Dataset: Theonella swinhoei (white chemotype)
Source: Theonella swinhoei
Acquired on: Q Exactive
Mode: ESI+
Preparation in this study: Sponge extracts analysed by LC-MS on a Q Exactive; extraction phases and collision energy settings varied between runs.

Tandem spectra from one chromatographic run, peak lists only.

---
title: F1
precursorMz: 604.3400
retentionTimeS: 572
peak_mz: [131.070, 133.086, 141.091, 145.065, 153.091, 154.099, 157.086, 173.060, 174.063, 175.075, 177.112, 189.090, 191.143, 201.091, 209.154, 217.086, 218.089, 219.102, 239.128, 277.179, 279.159, 281.174, 303.123, 307.154, 323.185, 351.179, 367.211, 589.325]
y: [35, 528, 51, 30, 40, 39, 50, 999, 130, 680, 133, 43, 27, 226, 41, 277, 33, 276, 60, 28, 29, 27, 31, 36, 26, 29, 103, 60]

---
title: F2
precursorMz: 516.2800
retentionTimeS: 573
peak_mz: [113.060, 133.086, 145.065, 150.078, 167.070, 168.074, 172.091, 173.060, 174.063, 175.075, 177.112, 185.081, 189.091, 201.091, 217.086, 218.089, 219.102, 229.107, 273.133, 501.271]
y: [166, 373, 31, 34, 525, 47, 40, 999, 135, 659, 68, 94, 31, 203, 202, 35, 206, 45, 67, 30]

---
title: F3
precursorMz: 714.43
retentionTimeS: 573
peak_mz: [149.096, 151.112, 167.107, 169.122, 173.060, 177.091, 177.112, 179.107, 193.122, 195.102, 196.105, 197.117, 227.201, 239.128, 240.131, 241.143, 255.138, 283.153, 285.169, 325.172, 369.191]
y: [91, 122, 24, 36, 26, 124, 55, 207, 44, 225, 28, 499, 28, 999, 150, 945, 21, 48, 45, 21, 41]

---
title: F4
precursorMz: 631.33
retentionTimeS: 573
peak_mz: [133.086, 134.089, 151.112, 152.115, 157.086, 169.122, 170.126, 173.060, 175.075, 177.112, 179.107, 180.110, 195.101, 197.117, 198.121, 199.124, 217.086, 219.101, 239.127, 240.131, 241.143, 242.147, 243.149, 285.167, 286.173, 631.330]
y: [224, 31, 117, 59, 27, 36, 20, 131, 64, 63, 176, 103, 22, 448, 261, 28, 36, 38, 63, 50, 717, 561, 100, 22, 31, 999]

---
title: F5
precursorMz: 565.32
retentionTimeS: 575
peak_mz: [123.117, 133.086, 149.096, 151.112, 169.122, 177.091, 177.112, 179.107, 195.101, 197.117, 201.091, 202.094, 239.128, 240.131, 241.143]
y: [54, 116, 23, 156, 59, 29, 25, 335, 52, 648, 23, 22, 211, 36, 999]

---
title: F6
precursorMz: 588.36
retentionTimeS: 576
peak_mz: [123.117, 131.070, 133.086, 134.090, 151.112, 152.115, 157.086, 167.070, 173.060, 174.064, 175.076, 176.079, 177.113, 179.106, 180.110, 181.112, 197.117, 198.121, 199.123, 201.091, 201.112, 217.086, 219.102, 239.128, 241.143, 242.147, 243.149, 244.152]
y: [70, 35, 815, 79, 175, 101, 88, 55, 754, 112, 605, 72, 174, 343, 214, 103, 871, 613, 356, 90, 70, 178, 322, 79, 999, 848, 670, 88]

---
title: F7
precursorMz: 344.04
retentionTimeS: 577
peak_mz: [89.060, 98.985, 133.086, 174.992, 175.075, 176.989, 177.112, 251.000, 252.997]
y: [145, 999, 109, 391, 65, 84, 21, 54, 29]

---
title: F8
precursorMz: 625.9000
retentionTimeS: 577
peak_mz: [133.086, 149.096, 151.112, 167.107, 177.091, 177.112, 179.107, 193.122, 195.102, 196.105, 197.117, 239.128, 240.131, 241.143, 283.154]
y: [101, 72, 32, 23, 114, 23, 62, 35, 269, 30, 174, 999, 137, 330, 42]

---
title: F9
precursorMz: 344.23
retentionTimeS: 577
peak_mz: [89.060, 98.985, 113.060, 133.086, 174.992, 175.075, 176.989, 177.112, 251.000, 252.997]
y: [150, 999, 21, 111, 390, 62, 82, 22, 50, 29]

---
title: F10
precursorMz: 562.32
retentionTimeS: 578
peak_mz: [129.070, 131.070, 133.086, 134.090, 145.065, 157.065, 167.071, 173.060, 174.063, 175.075, 176.079, 177.113, 189.091, 197.117, 201.091, 202.094, 217.086, 218.089, 219.102, 220.105, 239.126, 241.144, 281.176, 367.211, 545.296, 546.298, 547.311]
y: [47, 40, 661, 25, 20, 67, 73, 843, 137, 999, 166, 173, 51, 51, 968, 123, 163, 35, 330, 42, 48, 34, 36, 43, 74, 22, 97]

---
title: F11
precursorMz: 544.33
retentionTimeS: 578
peak_mz: [113.060, 114.063, 121.065, 131.070, 133.086, 134.089, 139.075, 157.086, 167.070, 173.060, 174.063, 175.075, 176.079, 177.113, 179.106, 185.080, 197.117, 198.120, 201.091, 217.086, 219.101, 241.143, 242.146, 243.149]
y: [999, 70, 26, 38, 340, 23, 22, 31, 80, 245, 32, 204, 24, 69, 27, 27, 61, 33, 58, 54, 78, 59, 46, 33]

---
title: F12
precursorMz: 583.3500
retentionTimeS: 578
peak_mz: [123.117, 133.086, 151.112, 169.122, 179.107, 180.110, 195.102, 197.117, 198.121, 239.128, 241.143, 242.147, 285.169]
y: [34, 75, 100, 43, 217, 22, 28, 729, 64, 96, 999, 119, 27]

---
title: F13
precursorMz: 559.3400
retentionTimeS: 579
peak_mz: [133.086, 134.090, 145.065, 150.078, 153.091, 167.070, 172.091, 173.060, 174.063, 177.112, 185.081, 189.091, 217.086, 218.089, 229.106, 257.079, 273.133, 275.127, 303.122, 317.161, 367.212]
y: [320, 24, 32, 32, 26, 169, 28, 999, 97, 78, 77, 33, 231, 32, 37, 21, 47, 21, 48, 25, 32]

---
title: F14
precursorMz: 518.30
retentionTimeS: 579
peak_mz: [113.060, 133.086, 149.045, 167.056, 167.070, 173.060, 174.063, 175.075, 176.079, 177.113, 185.081, 189.091, 201.091, 202.094, 217.086, 219.102, 220.105, 225.043, 239.095, 281.051, 299.061, 300.062, 344.976, 353.195, 359.028, 367.211, 501.268, 503.287]
y: [209, 552, 82, 140, 287, 822, 121, 999, 144, 124, 51, 37, 241, 42, 193, 320, 42, 34, 48, 43, 485, 118, 138, 39, 54, 38, 44, 74]

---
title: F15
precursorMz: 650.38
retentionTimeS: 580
peak_mz: [173.060, 174.063, 175.075, 176.079, 177.112, 179.107, 189.091, 197.117, 201.091, 217.086, 219.102, 219.134, 220.105, 239.128, 241.105, 241.143, 277.180, 279.159, 281.174, 307.154, 309.170, 325.165, 351.180, 353.196, 367.212, 368.215, 633.349, 635.365]
y: [778, 134, 999, 126, 170, 58, 53, 105, 256, 213, 450, 53, 70, 161, 55, 125, 61, 49, 74, 65, 58, 110, 61, 78, 191, 47, 70, 113]

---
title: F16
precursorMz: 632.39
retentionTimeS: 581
peak_mz: [131.070, 133.086, 134.089, 141.091, 151.112, 152.115, 157.086, 167.070, 169.122, 173.060, 174.063, 175.075, 176.079, 177.113, 179.107, 180.110, 181.112, 197.117, 198.121, 199.123, 201.112, 217.086, 219.101, 239.128, 241.143, 242.147, 243.149, 244.151]
y: [72, 810, 104, 56, 190, 97, 84, 61, 57, 561, 60, 447, 54, 170, 320, 190, 52, 645, 431, 193, 54, 152, 280, 124, 999, 920, 521, 51]

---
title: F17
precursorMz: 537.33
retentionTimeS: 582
peak_mz: [113.060, 123.117, 133.086, 149.045, 149.096, 167.056, 167.070, 168.074, 177.091, 177.112, 185.081, 195.102, 195.138, 223.063, 229.107, 239.097, 239.128, 240.131, 241.143, 273.133, 281.051, 299.062, 300.062, 301.059, 344.976, 345.976, 359.028, 415.037]
y: [126, 32, 256, 70, 49, 134, 317, 28, 83, 71, 56, 288, 35, 33, 33, 42, 999, 124, 29, 43, 31, 501, 151, 94, 101, 37, 60, 51]

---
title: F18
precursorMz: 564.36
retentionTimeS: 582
peak_mz: [121.101, 129.070, 131.070, 133.086, 134.090, 149.096, 167.070, 173.060, 175.075, 176.079, 177.091, 177.112, 179.106, 193.123, 195.102, 197.117, 201.091, 202.094, 219.102, 220.106, 239.128, 240.131, 241.144, 281.174, 309.169, 545.296, 547.312, 548.314]
y: [60, 37, 36, 716, 46, 94, 93, 48, 883, 135, 140, 183, 39, 44, 235, 73, 422, 97, 319, 53, 999, 111, 63, 46, 37, 48, 118, 53]

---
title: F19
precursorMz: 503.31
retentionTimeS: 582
peak_mz: [105.034, 106.052, 113.060, 114.063, 131.070, 133.086, 134.089, 161.059, 167.070, 169.086, 173.060, 175.075, 176.079, 177.113, 179.106, 203.106, 205.085, 219.102, 225.112, 239.127, 249.111, 251.091, 253.106, 293.138, 311.149, 418.995, 487.254, 501.268]
y: [162, 45, 999, 145, 44, 693, 44, 37, 67, 40, 31, 229, 36, 120, 29, 29, 30, 69, 34, 29, 36, 32, 32, 83, 30, 30, 49, 40]

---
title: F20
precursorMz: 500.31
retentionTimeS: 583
peak_mz: [105.034, 106.052, 113.060, 114.063, 133.086, 157.086, 167.070, 173.060, 175.075, 177.112, 199.096, 217.086, 219.102]
y: [81, 66, 999, 70, 230, 23, 51, 138, 114, 47, 22, 29, 38]

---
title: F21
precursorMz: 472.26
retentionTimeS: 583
peak_mz: [103.076, 105.034, 106.052, 113.060, 131.071, 133.086, 145.065, 167.070, 173.060, 174.063, 175.075, 177.113, 189.090, 201.091, 217.086, 218.089, 219.102, 457.242]
y: [27, 164, 129, 304, 20, 308, 28, 111, 999, 133, 568, 63, 22, 155, 165, 28, 144, 25]

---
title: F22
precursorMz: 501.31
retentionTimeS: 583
peak_mz: [105.034, 113.060, 114.063, 133.086, 157.086, 167.070, 173.060, 174.063, 175.075, 177.113, 217.086, 219.102]
y: [94, 999, 73, 264, 30, 24, 132, 20, 123, 44, 24, 35]

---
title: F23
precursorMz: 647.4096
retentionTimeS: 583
peak_mz: [90.064, 105.034, 113.060, 114.063, 131.070, 133.086, 134.089, 141.091, 145.065, 153.091, 154.099, 157.086, 163.148, 169.101, 173.060, 174.063, 177.112, 189.091, 191.143, 209.153, 217.086, 218.089, 249.185, 275.128, 277.180, 281.174, 303.123, 367.211]
y: [37, 125, 379, 30, 40, 532, 36, 74, 36, 38, 40, 67, 23, 22, 999, 98, 84, 46, 27, 51, 228, 24, 23, 26, 41, 22, 37, 98]

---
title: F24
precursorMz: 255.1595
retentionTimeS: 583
peak_mz: [57.071, 69.071, 71.086, 81.071, 83.086, 89.060, 95.086, 97.102, 98.985, 105.034, 107.086, 109.102, 111.081, 119.086, 121.101, 123.117, 133.086, 149.133, 153.091, 163.148, 165.164, 167.107, 173.133, 191.143, 209.154, 210.157, 237.148, 255.159]
y: [168, 98, 81, 69, 68, 289, 70, 55, 188, 48, 59, 177, 43, 44, 71, 216, 105, 95, 220, 60, 60, 100, 69, 216, 999, 150, 129, 533]

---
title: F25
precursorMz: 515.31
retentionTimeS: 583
peak_mz: [113.060, 133.086, 145.065, 167.070, 171.138, 173.060, 174.063, 177.112, 185.081, 189.091, 217.086, 218.090, 273.132]
y: [150, 224, 24, 160, 21, 999, 106, 58, 29, 31, 213, 26, 20]

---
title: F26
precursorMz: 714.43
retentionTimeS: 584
peak_mz: [149.096, 151.112, 167.107, 169.122, 177.091, 177.112, 178.094, 179.107, 193.122, 195.102, 196.105, 197.117, 227.200, 239.128, 240.131, 241.143, 283.154, 285.169, 325.169]
y: [87, 104, 26, 32, 126, 44, 20, 186, 40, 217, 26, 434, 26, 999, 158, 862, 46, 33, 27]

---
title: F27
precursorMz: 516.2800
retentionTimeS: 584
peak_mz: [113.060, 133.086, 145.065, 167.070, 173.060, 174.063, 175.075, 177.112, 185.081, 189.091, 201.091, 217.086, 218.090, 219.102, 351.181, 367.211, 501.267]
y: [174, 277, 22, 140, 999, 122, 688, 62, 21, 33, 149, 225, 33, 187, 21, 28, 35]

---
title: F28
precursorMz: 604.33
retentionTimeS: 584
peak_mz: [129.070, 131.071, 133.086, 145.065, 153.091, 157.065, 167.070, 173.060, 174.063, 175.075, 177.112, 183.081, 189.091, 201.091, 217.086, 218.089, 219.102, 239.128, 275.128, 277.179, 279.159, 303.122, 307.154, 351.180, 367.211, 589.324]
y: [41, 28, 360, 35, 27, 43, 40, 999, 109, 648, 93, 23, 53, 554, 259, 36, 258, 55, 38, 27, 26, 49, 21, 28, 69, 66]

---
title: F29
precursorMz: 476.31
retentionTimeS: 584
peak_mz: [103.039, 105.034, 106.052, 113.060, 131.071, 133.086, 134.089, 149.096, 167.055, 167.070, 173.060, 175.076, 176.079, 177.091, 177.113, 195.102, 197.117, 201.091, 202.094, 219.102, 220.105, 225.042, 225.112, 239.093, 239.128, 253.106, 299.061, 459.259]
y: [39, 308, 285, 524, 49, 999, 65, 44, 44, 270, 61, 943, 174, 79, 214, 173, 48, 262, 57, 218, 42, 63, 40, 43, 352, 48, 49, 73]

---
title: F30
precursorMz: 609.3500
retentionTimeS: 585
peak_mz: [133.086, 149.096, 151.112, 169.123, 175.076, 177.091, 177.112, 179.107, 193.122, 195.102, 197.117, 201.091, 202.095, 239.096, 239.128, 240.131, 241.143, 285.010, 299.062, 355.069, 356.070]
y: [157, 44, 168, 55, 37, 57, 34, 272, 26, 105, 487, 39, 26, 37, 443, 62, 999, 68, 45, 87, 22]
